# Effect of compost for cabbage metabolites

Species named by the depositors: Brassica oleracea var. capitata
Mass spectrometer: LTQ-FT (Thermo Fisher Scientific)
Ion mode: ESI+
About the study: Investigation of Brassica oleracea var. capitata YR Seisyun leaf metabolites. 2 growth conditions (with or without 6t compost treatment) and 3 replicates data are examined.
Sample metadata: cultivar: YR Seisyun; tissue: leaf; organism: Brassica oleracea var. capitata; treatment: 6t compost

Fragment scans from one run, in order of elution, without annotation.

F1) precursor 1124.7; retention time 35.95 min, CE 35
1) 863.6	2
2) 864.5	3
3) 899.6	2
4) 949.7	1
5) 994.6	5
6) 995.6	7
7) 1037.7	3
8) 1038.7	4
9) 1061.7	1
10) 1062.7	2
11) 1065.7	58
12) 1066.6	100
13) 1067.5	1
14) 1095.9	3
15) 1096.7	3
16) 1105.8	17
17) 1106.8	25

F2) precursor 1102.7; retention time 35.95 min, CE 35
1) 339.1	7
2) 357.3	3
3) 372.3	5
4) 485.3	27
5) 486.2	20
6) 487.1	3
7) 504.4	7
8) 514.4	3
9) 536.3	3
10) 607.3	9
11) 608.3	5
12) 619.2	2
13) 632.2	3
14) 633.2	3
15) 637.5	3
16) 647.3	28
17) 648.3	20
18) 665.2	100
19) 666.3	65
20) 746.1	5
21) 779.3	3
22) 834.3	3
23) 874.5	3
24) 875.6	3
25) 891.8	12
26) 892.5	12
27) 893.4	4
28) 970.3	3
29) 971.4	8
30) 988.5	3
31) 989.6	5
32) 1043.4	11
33) 1044.4	20
34) 1074.5	3
35) 1083.6	18
36) 1084.7	34

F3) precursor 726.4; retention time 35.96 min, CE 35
1) 256.8	6
2) 257.5	5
3) 289.3	6
4) 330.1	9
5) 451.4	5
6) 465.7	5
7) 469.1	8
8) 472.3	6
9) 487.1	7
10) 503.3	6
11) 506.6	5
12) 551.6	7
13) 552.4	5
14) 553.5	8
15) 585.7	5
16) 591.5	6
17) 595.5	11
18) 596.7	40
19) 597.5	21
20) 608.6	27
21) 609.5	40
22) 613.4	100
23) 614.2	15
24) 627.3	55
25) 628.5	20
26) 643.0	8
27) 644.6	15
28) 645.6	7
29) 670.1	6
30) 675.7	19
31) 683.9	5
32) 685.5	30
33) 690.3	10
34) 694.3	8
35) 707.6	25
36) 708.3	70

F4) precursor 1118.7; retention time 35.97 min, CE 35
1) 486.4	18
2) 609.8	35
3) 649.4	34
4) 682.3	71
5) 762.8	15
6) 795.2	100
7) 877.3	17

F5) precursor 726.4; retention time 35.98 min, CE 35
1) 224.1	7
2) 287.1	4
3) 295.2	5
4) 306.9	9
5) 314.9	5
6) 329.2	4
7) 333.4	19
8) 351.4	5
9) 361.0	4
10) 371.2	9
11) 386.9	3
12) 425.0	7
13) 519.3	3
14) 540.7	16
15) 569.0	10
16) 591.3	4
17) 595.3	4
18) 596.5	19
19) 597.4	11
20) 608.2	28
21) 609.2	38
22) 613.3	100
23) 614.0	6
24) 614.7	12
25) 622.4	3
26) 623.2	11
27) 627.5	71
28) 628.7	13
29) 663.9	5
30) 668.4	4
31) 685.4	23
32) 690.6	3
33) 702.9	6
34) 707.6	56
35) 708.4	33
36) 709.3	9

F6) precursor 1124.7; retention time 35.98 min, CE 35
1) 863.5	2
2) 864.6	1
3) 898.6	2
4) 899.6	1
5) 948.7	1
6) 949.6	2
7) 994.6	6
8) 995.6	7
9) 1037.7	3
10) 1038.7	4
11) 1065.7	88
12) 1066.7	100
13) 1067.6	1
14) 1095.7	3
15) 1096.8	4
16) 1105.7	19
17) 1106.7	26

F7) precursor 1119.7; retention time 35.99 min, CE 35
1) 486.9	27
2) 583.9	70
3) 615.5	16
4) 666.2	26
5) 666.9	56
6) 676.2	40
7) 795.5	36
8) 877.9	100
9) 910.4	22
10) 948.4	89
11) 1091.6	95
12) 1101.6	89

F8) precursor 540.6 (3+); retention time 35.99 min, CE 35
1) 210.3	18
2) 233.1	11
3) 263.4	25
4) 297.4	15
5) 301.0	6
6) 314.3	21
7) 321.4	13
8) 327.1	6
9) 360.5	25
10) 368.4	18
11) 369.1	25
12) 379.2	5
13) 407.5	7
14) 423.2	20
15) 487.0	28
16) 504.3	39
17) 507.1	41
18) 522.3	66
19) 523.2	100
20) 525.6	41
21) 526.2	10
22) 654.1	42
23) 687.6	49

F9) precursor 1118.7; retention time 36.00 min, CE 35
1) 528.2	14
2) 682.6	10
3) 809.0	26
4) 816.5	16
5) 978.6	11
6) 1073.0	31
7) 1074.4	23
8) 1100.5	100

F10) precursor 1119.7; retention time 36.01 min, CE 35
1) 649.5	100
2) 682.6	29
3) 693.3	38
4) 885.1	74
5) 928.9	41
6) 963.5	8
7) 1101.8	77

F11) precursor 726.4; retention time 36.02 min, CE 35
1) 239.4	6
2) 282.1	7
3) 308.2	4
4) 328.5	5
5) 333.5	9
6) 342.6	5
7) 374.0	3
8) 377.4	7
9) 417.9	3
10) 445.1	4
11) 483.3	5
12) 495.5	4
13) 500.1	6
14) 510.0	4
15) 517.5	4
16) 520.3	3
17) 547.1	5
18) 553.2	13
19) 596.1	20
20) 608.4	9
21) 609.4	18
22) 613.3	100
23) 614.5	19
24) 626.9	6
25) 627.5	14
26) 628.4	11
27) 629.3	6
28) 636.3	5
29) 664.5	4
30) 673.0	10
31) 684.8	7
32) 685.5	6
33) 703.4	4
34) 705.1	4
35) 707.3	37
36) 708.4	19

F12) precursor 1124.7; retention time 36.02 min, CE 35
1) 863.4	3
2) 864.6	2
3) 881.6	1
4) 898.5	2
5) 948.7	1
6) 949.7	1
7) 994.6	9
8) 995.6	6
9) 1037.7	3
10) 1038.7	5
11) 1061.6	1
12) 1062.7	2
13) 1065.7	96
14) 1066.7	100
15) 1067.7	2
16) 1095.6	3
17) 1096.7	3
18) 1105.6	21
19) 1106.6	22

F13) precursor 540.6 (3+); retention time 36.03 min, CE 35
1) 156.3	23
2) 182.5	13
3) 228.5	5
4) 250.1	25
5) 273.3	13
6) 285.1	12
7) 307.4	4
8) 315.3	12
9) 361.0	30
10) 383.7	12
11) 389.1	10
12) 395.6	33
13) 413.0	8
14) 419.5	19
15) 422.5	21
16) 460.5	23
17) 469.2	13
18) 504.9	27
19) 512.3	50
20) 517.1	100
21) 522.5	18
22) 523.5	42
23) 773.3	20

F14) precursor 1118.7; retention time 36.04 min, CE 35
1) 506.2	100
2) 610.4	35
3) 617.4	40
4) 749.6	14
5) 809.1	32
6) 936.1	24
7) 937.9	24
8) 971.4	25
9) 974.6	58
10) 987.0	55
11) 1091.3	19
12) 1100.7	44

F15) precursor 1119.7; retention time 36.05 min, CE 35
1) 602.2	17
2) 748.0	7
3) 782.6	34
4) 910.6	14
5) 962.5	38
6) 1008.6	69
7) 1092.4	73
8) 1101.2	100

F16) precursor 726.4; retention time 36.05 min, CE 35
1) 257.2	4
2) 297.3	5
3) 300.2	12
4) 309.4	4
5) 333.1	8
6) 352.3	13
7) 371.2	5
8) 386.0	5
9) 387.3	5
10) 389.5	8
11) 413.2	6
12) 417.1	7
13) 432.5	12
14) 443.5	11
15) 469.1	6
16) 564.4	4
17) 571.5	5
18) 577.6	10
19) 595.0	6
20) 596.3	82
21) 608.3	25
22) 609.4	33
23) 611.6	16
24) 613.5	73
25) 614.5	31
26) 625.3	7
27) 627.4	100
28) 628.5	24
29) 632.7	5
30) 637.4	6
31) 676.2	9
32) 685.3	11
33) 687.4	8
34) 688.9	16
35) 707.4	46
36) 708.4	47

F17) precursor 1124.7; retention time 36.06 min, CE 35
1) 863.5	3
2) 864.5	2
3) 898.5	2
4) 899.5	1
5) 948.6	1
6) 949.6	1
7) 994.6	7
8) 995.6	6
9) 1037.7	4
10) 1038.7	4
11) 1061.7	1
12) 1062.7	1
13) 1065.7	100
14) 1066.6	89
15) 1067.5	1
16) 1095.6	3
17) 1096.8	3
18) 1105.7	24
19) 1106.7	22

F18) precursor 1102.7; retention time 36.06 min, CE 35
1) 339.3	7
2) 372.3	2
3) 391.3	4
4) 485.3	22
5) 486.3	16
6) 504.2	5
7) 514.3	2
8) 607.3	9
9) 608.4	2
10) 619.4	2
11) 632.2	3
12) 637.3	2
13) 647.3	27
14) 648.5	12
15) 665.2	100
16) 666.3	37
17) 745.2	4
18) 746.3	2
19) 778.3	2
20) 833.4	2
21) 834.5	2
22) 874.4	2
23) 876.4	2
24) 891.6	9
25) 892.4	10
26) 893.4	2
27) 970.4	3
28) 971.4	4
29) 988.3	4
30) 989.9	3
31) 1043.5	19
32) 1044.6	8
33) 1073.2	3
34) 1074.5	3
35) 1083.6	23
36) 1084.6	22

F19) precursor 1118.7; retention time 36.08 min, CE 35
1) 332.0	16
2) 429.6	35
3) 486.5	32
4) 617.4	87
5) 667.3	54
6) 703.4	37
7) 937.9	100
8) 938.8	29
9) 1005.2	18
10) 1061.6	38
11) 1091.6	39

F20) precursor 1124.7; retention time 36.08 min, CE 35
1) 863.5	2
2) 864.6	2
3) 898.6	2
4) 899.6	1
5) 948.6	2
6) 949.6	1
7) 994.6	6
8) 995.6	7
9) 1021.6	1
10) 1037.6	3
11) 1038.7	4
12) 1061.6	1
13) 1062.7	2
14) 1065.7	91
15) 1066.7	100
16) 1067.5	2
17) 1095.6	3
18) 1096.6	5
19) 1105.6	19
20) 1106.6	27

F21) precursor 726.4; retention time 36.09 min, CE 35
1) 303.0	5
2) 308.0	3
3) 353.4	6
4) 366.5	2
5) 371.4	4
6) 399.2	5
7) 444.4	3
8) 466.0	5
9) 469.6	5
10) 483.4	3
11) 511.0	5
12) 517.8	2
13) 539.7	3
14) 563.4	4
15) 570.2	3
16) 589.5	10
17) 595.6	6
18) 596.3	45
19) 607.4	6
20) 608.4	13
21) 609.4	20
22) 612.3	5
23) 613.4	100
24) 614.5	28
25) 615.1	16
26) 627.4	36
27) 628.5	26
28) 634.3	9
29) 638.6	7
30) 648.7	4
31) 669.8	2
32) 679.5	3
33) 685.5	10
34) 703.2	3
35) 707.2	28
36) 708.3	54

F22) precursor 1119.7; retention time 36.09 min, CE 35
1) 662.7	13
2) 795.5	79
3) 841.2	33
4) 921.1	33
5) 925.5	14
6) 957.1	84
7) 969.4	20
8) 989.2	65
9) 997.4	30
10) 1006.4	91
11) 1040.1	66
12) 1101.1	100

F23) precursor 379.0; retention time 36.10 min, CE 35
1) 310.0	30
2) 311.0	100

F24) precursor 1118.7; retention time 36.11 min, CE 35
1) 634.4	92
2) 910.8	11
3) 956.7	18
4) 1056.4	44
5) 1068.9	100

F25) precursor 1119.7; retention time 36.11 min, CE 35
1) 602.5	48
2) 648.5	35
3) 667.7	35
4) 745.4	78
5) 794.2	13
6) 795.4	56
7) 799.6	44
8) 845.5	16
9) 962.7	18
10) 989.1	51
11) 1083.5	68
12) 1091.8	100

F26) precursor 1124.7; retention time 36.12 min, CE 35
1) 863.4	2
2) 864.4	2
3) 898.7	2
4) 899.6	2
5) 949.7	2
6) 967.6	1
7) 994.6	8
8) 995.6	7
9) 1037.6	4
10) 1038.7	3
11) 1061.6	1
12) 1062.8	1
13) 1065.7	100
14) 1066.6	91
15) 1095.6	3
16) 1096.6	4
17) 1105.7	25
18) 1106.7	23

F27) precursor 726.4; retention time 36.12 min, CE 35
1) 233.3	3
2) 278.9	6
3) 284.6	5
4) 296.6	3
5) 333.4	3
6) 335.1	10
7) 340.7	4
8) 343.3	12
9) 347.4	3
10) 354.4	4
11) 371.0	6
12) 447.3	4
13) 457.1	3
14) 480.5	5
15) 488.2	3
16) 499.3	4
17) 511.2	3
18) 513.2	4
19) 551.4	3
20) 563.3	6
21) 564.2	10
22) 595.4	9
23) 596.1	15
24) 596.7	14
25) 608.8	24
26) 609.5	11
27) 610.7	19
28) 613.3	100
29) 614.5	13
30) 627.4	45
31) 628.5	13
32) 645.8	8
33) 681.3	22
34) 685.3	13
35) 707.7	15
36) 708.7	3

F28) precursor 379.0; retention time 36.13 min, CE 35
1) 310.0	32
2) 311.0	100

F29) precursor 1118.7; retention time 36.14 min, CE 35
1) 493.4	45
2) 699.9	97
3) 829.3	100
4) 1072.7	10
5) 1100.5	81

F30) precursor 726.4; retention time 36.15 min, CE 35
1) 215.3	7
2) 244.4	2
3) 251.2	4
4) 293.0	5
5) 316.6	5
6) 333.2	6
7) 340.4	3
8) 358.3	3
9) 377.8	3
10) 407.3	3
11) 415.0	3
12) 445.4	4
13) 474.5	3
14) 509.3	3
15) 516.6	3
16) 545.3	10
17) 563.3	3
18) 569.5	3
19) 573.5	3
20) 596.5	19
21) 608.3	11
22) 609.3	24
23) 613.4	100
24) 614.4	13
25) 619.6	3
26) 627.5	41
27) 628.7	12
28) 635.8	8
29) 651.3	11
30) 655.5	5
31) 658.3	4
32) 681.3	3
33) 685.7	5
34) 702.5	4
35) 707.4	29
36) 708.3	14

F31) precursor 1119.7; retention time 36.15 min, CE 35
1) 345.8	61
2) 796.5	80
3) 818.4	79
4) 831.2	100
5) 883.5	35
6) 1034.6	68

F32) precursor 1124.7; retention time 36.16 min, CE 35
1) 863.6	2
2) 864.6	2
3) 881.6	1
4) 898.6	2
5) 899.6	1
6) 948.8	1
7) 949.7	1
8) 976.6	1
9) 994.7	6
10) 995.7	7
11) 1037.6	3
12) 1038.6	4
13) 1061.7	1
14) 1062.7	2
15) 1065.6	76
16) 1066.6	100
17) 1067.6	2
18) 1095.8	3
19) 1096.8	3
20) 1105.7	19
21) 1106.6	25

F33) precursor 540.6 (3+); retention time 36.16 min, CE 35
1) 199.2	51
2) 262.2	53
3) 262.9	31
4) 293.1	18
5) 338.4	63
6) 346.5	27
7) 405.9	55
8) 409.0	31
9) 431.3	14
10) 452.1	21
11) 452.8	23
12) 482.4	84
13) 494.4	53
14) 497.7	56
15) 512.1	20
16) 513.2	74
17) 522.5	65
18) 523.2	100
19) 680.4	41
20) 736.3	42

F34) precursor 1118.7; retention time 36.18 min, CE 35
1) 431.5	62
2) 799.0	39
3) 927.8	60
4) 942.1	87
5) 1019.0	58
6) 1060.1	100
7) 1086.8	58

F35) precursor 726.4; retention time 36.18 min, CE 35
1) 241.2	4
2) 253.0	3
3) 262.3	4
4) 274.9	4
5) 328.4	3
6) 333.3	6
7) 336.1	6
8) 347.1	11
9) 465.4	6
10) 513.3	4
11) 525.3	3
12) 532.9	4
13) 553.7	4
14) 554.7	4
15) 569.4	4
16) 577.3	4
17) 587.2	6
18) 595.5	11
19) 596.5	33
20) 607.1	6
21) 608.1	6
22) 609.5	21
23) 613.3	100
24) 614.5	21
25) 627.6	40
26) 628.3	17
27) 646.3	4
28) 653.7	5
29) 664.1	7
30) 667.1	3
31) 669.7	3
32) 689.6	6
33) 691.3	4
34) 703.3	7
35) 707.1	18
36) 707.9	33

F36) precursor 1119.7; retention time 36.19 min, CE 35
1) 490.9	26
2) 587.7	10
3) 666.3	20
4) 781.6	32
5) 791.5	15
6) 810.7	100
7) 829.9	27
8) 956.7	47
9) 975.7	12
10) 990.6	18
11) 1040.0	16
12) 1055.3	19

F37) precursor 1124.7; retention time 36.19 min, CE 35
1) 863.5	2
2) 864.5	2
3) 898.6	1
4) 899.6	1
5) 948.6	2
6) 949.7	1
7) 994.6	6
8) 995.6	8
9) 1037.8	3
10) 1038.8	4
11) 1062.7	2
12) 1065.7	77
13) 1066.7	100
14) 1067.7	1
15) 1095.7	2
16) 1096.7	3
17) 1105.6	18
18) 1106.6	27

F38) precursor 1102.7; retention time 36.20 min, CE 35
1) 339.2	6
2) 372.2	3
3) 391.3	4
4) 485.3	27
5) 486.2	20
6) 487.3	5
7) 504.3	7
8) 514.1	4
9) 598.4	3
10) 607.3	12
11) 608.2	6
12) 620.6	2
13) 632.3	4
14) 633.4	3
15) 647.4	35
16) 648.3	21
17) 665.3	100
18) 666.4	75
19) 745.4	3
20) 746.5	5
21) 778.3	4
22) 833.8	3
23) 834.6	5
24) 859.4	3
25) 891.4	7
26) 892.3	14
27) 893.5	6
28) 970.6	3
29) 971.5	12
30) 989.5	6
31) 1043.3	9
32) 1044.5	24
33) 1073.7	3
34) 1074.7	3
35) 1083.6	19
36) 1084.6	41

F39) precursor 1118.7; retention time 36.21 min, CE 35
1) 389.1	50
2) 486.1	35
3) 736.5	60
4) 773.2	27
5) 823.3	100
6) 827.2	51
7) 920.3	33
8) 923.9	54
9) 1074.6	39
10) 1082.4	18
11) 1086.1	73
12) 1100.6	16

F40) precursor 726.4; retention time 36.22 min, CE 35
1) 223.3	3
2) 333.2	4
3) 367.1	4
4) 372.2	3
5) 376.3	8
6) 378.6	6
7) 383.4	4
8) 399.5	3
9) 434.1	4
10) 439.2	3
11) 465.6	4
12) 473.5	4
13) 482.3	3
14) 485.3	5
15) 495.0	10
16) 501.8	7
17) 511.6	3
18) 595.9	6
19) 596.6	33
20) 608.3	39
21) 609.4	26
22) 611.3	5
23) 613.3	100
24) 614.4	13
25) 627.4	61
26) 628.3	22
27) 629.0	5
28) 639.5	6
29) 664.1	4
30) 667.1	4
31) 680.1	3
32) 685.5	4
33) 689.4	5
34) 690.5	7
35) 707.3	38
36) 708.2	24
